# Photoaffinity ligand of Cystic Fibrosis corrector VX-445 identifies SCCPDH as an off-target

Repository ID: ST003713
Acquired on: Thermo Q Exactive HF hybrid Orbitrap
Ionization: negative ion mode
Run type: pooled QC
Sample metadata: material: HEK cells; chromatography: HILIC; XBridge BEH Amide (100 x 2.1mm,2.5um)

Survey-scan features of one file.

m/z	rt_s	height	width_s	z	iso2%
742.542	101	5.3e4	7	-	-
144.923	101	2.7e4	19	-	-
245.103	102	1.6e5	6	1	-
273.017	102	5.7e4	22	-	-
355.020	102	5.3e4	28	-	-
716.526	102	4.9e4	5	1	-
437.023	102	3.7e4	29	-	-
700.531	102	2.7e4	6	1	-
391.001	102	3.8e4	28	-	-
172.097	102	3.4e4	4	-	-
185.962	102	2.7e4	3	-	-
186.998	102	3.5e4	15	-	-
205.009	102	3.0e4	18	-	-
71.014	102	6.5e4	4	-	-
106.040	103	2.4e5	1	-	-
73.029	103	9.0e4	3	-	-
165.055	103	3.0e4	5	-	-
136.862	103	2.6e4	5	-	-
305.023	104	3.5e4	21	-	-
469.029	104	3.3e4	22	-	-
95.025	104	2.8e4	11	-	-
187.061	104	1.3e5	6	-	-
243.078	104	3.6e4	9	-	-
401.005	104	4.0e4	21	-	-
125.060	104	3.5e4	4	-	-
203.092	104	3.4e4	6	-	-
219.087	104	2.9e4	4	-	-
87.045	105	6.0e4	4	-	-
199.007	105	4.8e4	4	-	-
243.087	105	3.2e4	4	-	-
413.006	105	3.0e4	7	-	-
323.107	105	2.8e4	4	-	-
519.027	105	2.8e4	18	-	-
231.081	105	5.0e4	4	-	-
162.998	105	3.6e4	24	-	-
223.020	105	2.6e4	16	-	-
129.019	105	9.9e4	6	-	-
503.195	105	6.8e4	4	1	-
136.862	105	3.3e4	2	-	-
782.640	105	3.2e4	4	-	-
302.985	105	1.1e5	4	-	-
146.057	105	7.4e4	7	-	-
145.051	105	4.7e4	5	-	-
387.026	105	4.2e4	20	-	-
192.989	105	4.0e4	32	-	-
231.087	105	3.9e4	4	-	-
99.045	105	3.9e4	5	-	-
273.098	105	3.4e4	6	-	-
211.105	105	3.4e4	4	-	-
451.003	105	2.9e4	30	-	-
335.014	105	2.6e4	14	-	-
83.025	106	1.8e5	5	-	-
171.012	106	8.7e4	4	-	-
553.214	106	8.1e4	3	1	-
246.093	106	6.0e4	4	-	-
285.001	106	5.1e4	8	-	-
233.004	106	3.1e4	17	-	-
526.166	106	2.9e4	4	-	-
283.067	106	2.8e4	5	-	-
291.099	106	2.7e5	4	1	-
747.568	106	6.5e4	4	1	-
267.010	106	5.0e4	8	-	-
96.960	106	3.5e4	6	-	-
136.862	106	3.4e4	2	-	-
187.941	106	8.7e4	11	-	-
313.081	106	6.9e4	7	-	-
567.097	106	4.0e4	3	-	-
248.096	106	3.2e4	4	-	-
142.992	106	3.1e4	14	-	-
308.089	106	2.8e4	6	-	-
229.937	106	2.7e4	3	-	-
759.278	106	2.7e4	3	-	-
490.188	107	2.0e5	3	-	-
106.040	107	1.6e5	2	-	-
513.176	107	9.4e4	4	1	-
246.091	107	9.2e4	4	-	-
202.087	107	6.8e4	4	-	-
345.019	107	6.6e4	6	-	-
506.289	107	6.2e4	3	1	-
432.027	107	5.3e4	4	-	-
84.951	107	3.8e4	5	-	-
180.033	107	3.6e4	5	-	-
356.972	107	3.0e4	4	-	-
164.996	107	2.9e4	18	-	-
197.093	107	2.8e4	5	-	-
791.216	107	2.8e4	4	1	88
303.985	107	2.8e4	4	-	-
528.274	107	2.6e4	3	-	-
281.070	107	8.9e4	6	-	-
82.954	107	8.2e4	6	-	-
317.007	107	4.8e4	17	-	-
229.072	107	3.1e4	7	-	-
265.011	107	2.9e4	13	-	-
331.023	107	2.9e4	10	-	-
115.003	107	9.8e4	7	-	-
170.987	107	5.8e4	40	-	-
124.991	107	4.0e4	5	-	-
267.076	107	3.7e4	7	-	-
202.993	107	2.8e4	22	-	-
232.932	107	3.5e4	9	-	-
299.016	107	3.5e4	8	-	-
565.012	107	2.6e4	28	-	-
117.055	108	2.1e5	2	-	-
252.994	108	3.8e4	5	-	-
473.005	108	3.3e4	11	-	-
321.018	108	2.7e4	17	-	-
438.168	108	5.4e4	3	1	-
375.157	108	3.8e4	5	-	-
204.981	108	3.5e4	7	-	-
235.003	108	3.4e4	8	-	-
153.981	108	3.2e4	6	-	-
415.101	108	3.1e4	5	-	-
303.007	108	3.0e4	18	-	-
529.031	108	2.6e4	28	-	-
226.987	108	8.3e4	7	-	-
74.025	108	2.9e4	4	-	-
136.862	109	5.4e4	13	-	-
302.991	109	2.9e4	7	-	-
106.040	109	2.3e5	2	-	-
109.040	109	2.7e4	18	-	-
515.015	109	2.7e4	21	-	-
132.867	109	1.8e5	16	-	-
245.086	109	2.9e4	2	-	-
280.974	110	3.1e4	6	-	-
117.055	110	2.8e5	6	-	-
353.049	110	2.5e5	11	1	-
170.045	110	2.7e4	4	-	-
168.999	111	1.5e5	15	-	-
150.988	111	5.8e4	10	-	-
160.841	111	3.7e4	3	-	-
162.839	111	3.5e4	4	-	-
215.005	111	1.0e5	15	-	-
144.066	111	4.7e4	4	-	-
307.993	112	2.6e4	6	-	-
106.041	112	1.2e5	1	-	-
342.088	112	4.4e4	10	-	-
187.861	113	1.1e5	2	-	-
189.858	113	6.7e4	2	-	-
197.808	113	4.8e4	3	-	-
141.867	113	4.7e4	2	-	-
143.865	113	2.8e4	2	-	-
199.805	113	2.6e4	2	-	-
173.045	113	4.2e4	6	-	-
195.810	113	3.6e4	3	-	-
110.975	115	2.1e5	5	-	-
300.926	115	2.8e4	7	-	-
158.082	115	1.1e5	5	-	-
236.093	115	8.2e4	9	1	-
99.009	116	1.9e5	2	-	-
233.934	116	8.7e4	5	-	-
201.997	116	5.5e4	5	-	-
127.076	116	5.0e4	4	-	-
296.930	116	3.1e4	6	-	-
106.041	116	1.7e5	1	-	-
298.930	116	7.1e4	7	-	-
241.894	116	5.5e4	2	-	-
137.035	117	2.1e5	2	-	-
178.050	117	8.9e4	4	-	-
119.023	117	8.1e4	4	-	-
216.944	117	5.5e4	4	-	-
171.066	117	1.3e5	5	1	-
161.913	117	8.7e4	8	-	-
110.975	117	2.5e5	3	-	-
149.912	117	4.4e4	9	-	-
117.021	117	5.5e4	2	-	-
195.953	117	3.9e4	9	-	-
316.921	117	3.0e4	12	-	-
248.080	117	2.6e4	3	-	-
99.009	118	1.3e5	2	-	-
248.893	118	4.4e4	6	-	-
241.905	118	3.1e4	7	-	-
249.849	118	2.8e4	9	-	-
213.916	118	9.2e4	10	-	-
247.898	118	5.6e4	10	-	-
115.920	118	3.4e4	16	-	-
239.904	118	2.6e5	11	-	-
118.022	118	2.1e5	2	-	-
165.019	118	7.7e4	3	-	-
159.886	118	5.7e4	10	-	-
249.892	118	1.0e5	9	-	-
246.892	118	3.5e4	8	-	-
137.035	119	2.7e5	2	1	-
110.975	119	2.1e5	3	-	-
265.912	119	3.1e4	10	-	-
90.010	119	3.0e4	20	-	-
89.024	119	2.0e5	47	-	-
93.046	119	1.6e5	8	-	-
193.910	119	3.9e4	10	-	-
244.897	119	1.7e5	10	-	-
242.899	119	9.6e4	10	-	-
197.906	119	4.0e4	9	-	-
186.905	119	2.8e4	11	-	-
137.035	119	2.8e5	1	-	-
246.895	120	1.2e5	10	-	-
248.922	120	1.0e5	13	-	-
242.896	120	4.6e4	10	-	-
231.943	120	4.3e4	11	-	-
103.920	120	2.4e5	8	-	-
497.168	120	5.2e4	24	-	-
137.035	121	2.2e5	3	-	-
89.024	121	1.7e5	3	-	-
209.949	121	3.2e4	10	-	-
590.381	121	4.6e4	7	-	-
106.041	121	7.2e4	2	-	-
243.907	122	4.9e4	4	-	-
224.909	122	2.9e4	8	-	-
106.041	123	7.0e4	1	-	-
212.884	123	3.1e4	9	-	-
310.967	123	3.1e4	6	-	-
168.886	124	9.0e4	14	-	-
333.092	124	2.9e4	14	-	-
216.877	124	1.6e5	14	-	-
132.867	124	1.5e5	3	-	-
122.893	124	1.0e5	14	-	-
170.884	124	3.3e4	8	-	-
124.890	125	3.6e4	10	-	-
186.897	125	2.8e4	8	-	-
117.019	125	2.1e5	3	-	-
106.041	125	1.7e5	1	-	-
136.862	126	5.4e4	8	-	-
398.014	126	2.9e4	4	-	-
190.054	126	2.6e5	6	1	5
132.867	126	1.8e5	6	-	-
187.861	126	7.8e4	5	-	-
400.015	126	4.6e4	3	-	-
197.807	126	4.0e4	4	-	-
141.867	126	3.1e4	6	-	-
189.858	127	4.8e4	5	-	-
370.995	127	2.7e4	6	-	-
188.092	127	1.4e5	6	-	-
307.096	127	4.3e4	3	-	-
322.077	127	3.0e4	4	-	-
332.097	127	2.7e4	4	-	-
80.965	127	3.4e4	9	-	-
195.810	127	2.9e4	5	-	-
181.050	128	9.2e4	11	-	-
303.081	128	4.9e4	3	-	-
146.082	128	3.7e4	6	-	-
106.041	128	1.6e5	1	-	-
437.214	128	9.3e4	3	1	-
88.040	128	3.7e4	5	-	-
152.116	128	2.9e4	6	-	-
135.010	128	6.8e4	2	-	-
286.091	128	5.2e4	5	-	-
160.935	129	4.3e4	19	-	-
334.110	129	2.7e4	3	-	-
243.103	129	6.8e4	5	-	-
332.114	129	6.0e4	4	-	-
179.014	129	3.0e4	1	-	-
106.041	129	1.1e5	1	-	-
288.107	129	7.4e4	5	-	-
287.111	129	4.1e4	4	-	-
112.985	129	2.8e5	10	-	-
331.118	130	4.3e4	5	-	-
106.040	130	1.1e5	1	-	-
87.009	130	3.7e4	5	-	-
106.040	132	9.2e4	1	-	-
217.050	132	4.4e4	9	-	-
103.040	133	8.7e4	12	-	-
106.041	133	2.5e5	1	-	-
176.038	133	1.4e5	9	1	5
129.036	133	2.7e4	12	-	-
131.013	133	2.2e5	13	-	-
221.023	133	3.3e4	13	-	-
135.010	133	1.2e5	5	-	-
150.026	133	3.6e4	12	-	-
247.028	134	9.2e4	11	-	-
98.061	134	2.9e4	6	-	-
248.025	134	2.6e5	10	-	-
106.041	134	1.2e5	1	-	-
103.024	134	4.0e4	13	-	-
216.054	134	3.2e4	8	-	-
130.016	134	1.7e5	12	-	-
202.019	134	1.4e5	10	-	-
177.019	134	7.0e4	11	-	-
261.042	134	6.0e4	8	-	-
220.029	134	5.7e4	10	-	-
129.020	134	4.2e4	13	-	-
203.021	134	2.5e5	13	-	-
203.015	134	1.5e5	7	-	-
219.027	134	9.6e4	10	-	-
157.015	134	8.6e4	13	-	-
151.022	134	8.0e4	12	-	-
263.035	134	6.1e4	9	-	-
175.020	134	5.2e4	9	-	-
247.023	134	5.2e4	9	-	-
276.020	134	3.3e4	8	-	-
218.031	135	1.2e5	10	-	-
132.015	135	1.1e5	14	-	-
166.050	135	9.6e4	18	-	-
246.026	135	6.9e4	9	-	-
176.022	135	5.4e4	10	-	-
249.021	135	2.6e5	10	-	-
233.009	135	1.5e5	8	-	-
174.024	135	4.7e4	10	-	-
133.009	135	3.6e4	17	-	-
262.038	135	9.7e4	8	-	-
306.045	135	3.2e4	8	-	-
231.016	135	2.9e4	9	-	-
206.021	135	2.6e4	12	-	-
116.999	135	3.7e4	14	-	-
526.166	136	1.3e5	9	1	-
232.012	136	1.1e5	9	-	-
245.030	136	3.3e4	9	-	-
133.011	136	2.2e5	7	1	-
89.005	136	1.1e5	17	-	-
221.026	136	6.6e4	9	-	-
217.035	136	6.4e4	10	-	-
277.016	136	2.8e4	8	-	-
201.022	136	6.0e4	10	-	-
573.391	137	1.4e5	24	1	-
207.009	137	2.8e4	12	-	-
137.035	137	3.0e4	8	-	-
116.035	137	7.2e4	5	-	-
220.027	138	4.3e4	13	-	-
220.065	138	2.6e4	8	-	-
106.041	138	1.3e5	1	-	-
179.014	139	5.5e4	1	-	-
88.009	139	2.8e4	16	-	-
124.121	140	6.5e4	4	-	-
179.014	140	5.5e4	1	-	-
231.029	140	1.1e5	8	-	-
117.019	140	9.7e4	12	-	-
230.033	140	8.8e4	8	-	-
136.862	140	2.9e4	7	-	-
132.012	141	3.0e4	16	-	-
135.010	141	9.0e4	4	-	-
73.029	141	3.9e4	13	-	-
106.041	142	1.5e5	2	-	-
178.018	142	4.3e4	17	-	-
179.014	143	5.3e4	3	-	-
162.838	144	4.6e4	9	-	-
160.841	144	4.3e4	17	-	-
171.046	144	2.7e4	3	-	-
106.040	144	1.5e5	2	-	-
173.045	144	6.3e4	8	-	-
247.042	145	4.2e4	1	-	-
246.045	145	4.1e4	1	-	-
232.935	145	3.5e4	3	-	-
159.027	145	1.5e5	1	1	14
201.042	145	8.5e4	1	-	-
158.031	145	7.0e4	1	-	-
177.038	145	5.4e4	1	-	-
204.034	145	4.1e4	1	-	-
171.946	145	3.7e4	2	-	-
176.041	145	3.0e4	1	-	-
133.031	145	1.1e5	2	-	-
275.056	145	6.8e4	1	-	-
237.005	145	6.7e4	2	-	-
274.060	145	5.2e4	2	-	-
179.033	145	4.0e4	2	-	-
236.009	145	3.7e4	2	-	-
243.068	145	2.7e4	2	-	-
145.050	146	9.2e4	7	-	-
231.049	146	3.7e4	2	-	-
233.044	146	1.3e5	2	-	-
232.048	146	6.3e4	3	-	-
160.029	146	7.5e4	8	-	-
186.050	146	3.5e4	1	-	-
469.029	146	2.7e4	2	-	-
399.010	147	4.3e4	1	-	-
305.023	147	3.2e4	2	-	-
155.951	147	5.9e4	3	-	-
239.004	147	3.8e4	2	-	-
188.997	148	4.2e4	4	-	-
288.986	148	4.0e4	2	-	-
244.968	148	3.3e4	2	-	-
188.949	148	8.5e4	11	-	-
319.002	148	6.6e4	4	-	-
231.967	149	2.3e5	6	-	-
448.180	149	1.7e5	5	-	-
88.818	149	1.4e5	6	-	-
89.232	149	1.3e5	6	-	-
339.008	149	6.2e4	2	-	-
232.975	149	2.4e5	13	-	-
373.010	149	6.9e4	11	-	-
174.059	149	6.0e4	2	-	-
273.017	149	5.7e4	3	-	-
209.004	149	5.0e4	5	-	-
234.976	149	1.1e5	13	-	-
144.959	149	6.0e4	11	-	-
135.026	149	1.9e5	13	-	-
885.552	150	1.1e5	10	-	-
325.008	150	9.7e4	7	-	-
192.998	150	9.3e4	7	-	-
447.184	150	9.2e4	4	-	-
375.091	150	7.0e4	4	-	-
485.338	150	5.7e4	6	-	-
130.992	150	6.7e4	12	-	-
308.998	150	6.5e4	24	-	-
187.037	150	2.2e5	4	-	-
221.012	150	1.5e5	9	-	-
405.017	150	5.9e4	7	-	-
202.041	151	8.7e4	5	-	-
250.995	151	7.1e4	2	-	-
341.004	151	8.8e4	9	-	-
788.546	151	8.4e4	9	-	-
760.515	151	1.1e5	9	1	-
189.048	151	7.5e4	6	-	-
180.989	151	5.8e4	4	-	-
